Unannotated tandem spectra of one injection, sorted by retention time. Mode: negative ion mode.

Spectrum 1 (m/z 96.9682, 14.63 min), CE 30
m/z 78.9574: 100; m/z 79.9557: 10

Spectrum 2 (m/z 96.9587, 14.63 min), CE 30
m/z 96.9584: 100; m/z 78.9574: 91; m/z 79.9563: 4

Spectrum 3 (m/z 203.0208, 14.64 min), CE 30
m/z 158.0108: 100; m/z 157.0152: 39; m/z 130.0153: 22; m/z 129.0199: 9

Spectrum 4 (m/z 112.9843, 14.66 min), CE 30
m/z 68.9943: 100; m/z 112.9849: 6

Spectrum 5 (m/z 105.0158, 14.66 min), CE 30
m/z 69.3511: 100; m/z 105.0169: 95; m/z 96.2416: 93; m/z 82.2527: 89; m/z 52.7818: 86; m/z 56.4037: 86; m/z 73.5126: 85; m/z 81.5252: 84; m/z 86.3401: 76

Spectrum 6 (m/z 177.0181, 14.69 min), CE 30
m/z 92.9946: 100; m/z 113.0007: 99; m/z 132.0119: 81; m/z 131.0131: 77; m/z 177.0165: 60; m/z 147.0083: 23; m/z 71.9831: 22; m/z 130.0167: 19; m/z 115.0190: 14; m/z 62.9874: 12; m/z 156.9910: 12; m/z 142.0004: 12

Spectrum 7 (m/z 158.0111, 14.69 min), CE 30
m/z 131.0123: 100; m/z 130.0153: 93; m/z 158.0108: 19; m/z 129.0195: 10; m/z 114.9875: 9; m/z 102.9869: 7

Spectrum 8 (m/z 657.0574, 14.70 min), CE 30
m/z 453.0047: 100; m/z 473.0132: 95; m/z 493.0147: 54; m/z 516.9996: 54; m/z 557.0139: 48; m/z 412.9941: 45; m/z 616.9990: 41; m/z 599.9042: 39; m/z 553.0082: 38; m/z 536.9960: 38; m/z 424.9832: 37; m/z 469.0089: 34; m/z 430.9958: 31

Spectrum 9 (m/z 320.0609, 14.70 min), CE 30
m/z 175.0187: 100; m/z 174.0237: 80; m/z 302.0480: 67; m/z 189.0364: 48; m/z 188.0395: 43; m/z 131.0123: 36; m/z 254.9865: 34; m/z 298.9918: 33; m/z 301.0521: 33; m/z 173.0270: 31; m/z 288.0339: 30; m/z 276.0507: 25; m/z 214.9943: 24; m/z 130.0167: 22

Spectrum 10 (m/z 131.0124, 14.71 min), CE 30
m/z 131.0123: 100; m/z 54.0500: 91; m/z 72.9461: 86; m/z 50.2165: 86; m/z 129.3988: 83; m/z 68.8716: 80; m/z 50.8234: 73

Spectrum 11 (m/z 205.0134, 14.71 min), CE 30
m/z 159.0084: 100; m/z 158.0108: 35; m/z 131.0123: 23; m/z 130.0167: 11

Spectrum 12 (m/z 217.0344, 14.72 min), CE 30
m/z 217.0329: 100; m/z 172.0275: 9; m/z 87.0051: 8; m/z 86.0085: 6; m/z 200.0198: 3; m/z 171.0303: 3; m/z 144.0317: 3; m/z 199.0221: 2; m/z 197.0032: 1; m/z 152.9959: 1; m/z 85.0125: 1; m/z 54.9247: 1; m/z 73.9491: 1

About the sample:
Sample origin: Homo sapiens
Mass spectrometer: Agilent 6545 QTOF
Preparation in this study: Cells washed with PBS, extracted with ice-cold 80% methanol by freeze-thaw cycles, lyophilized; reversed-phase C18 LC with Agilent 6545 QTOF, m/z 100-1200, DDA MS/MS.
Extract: 80% methanol
Strain: MDA-MB-231
Genotype: KDM2B knockdown (shKDM2B)
Material: breast cancer cells
Sample: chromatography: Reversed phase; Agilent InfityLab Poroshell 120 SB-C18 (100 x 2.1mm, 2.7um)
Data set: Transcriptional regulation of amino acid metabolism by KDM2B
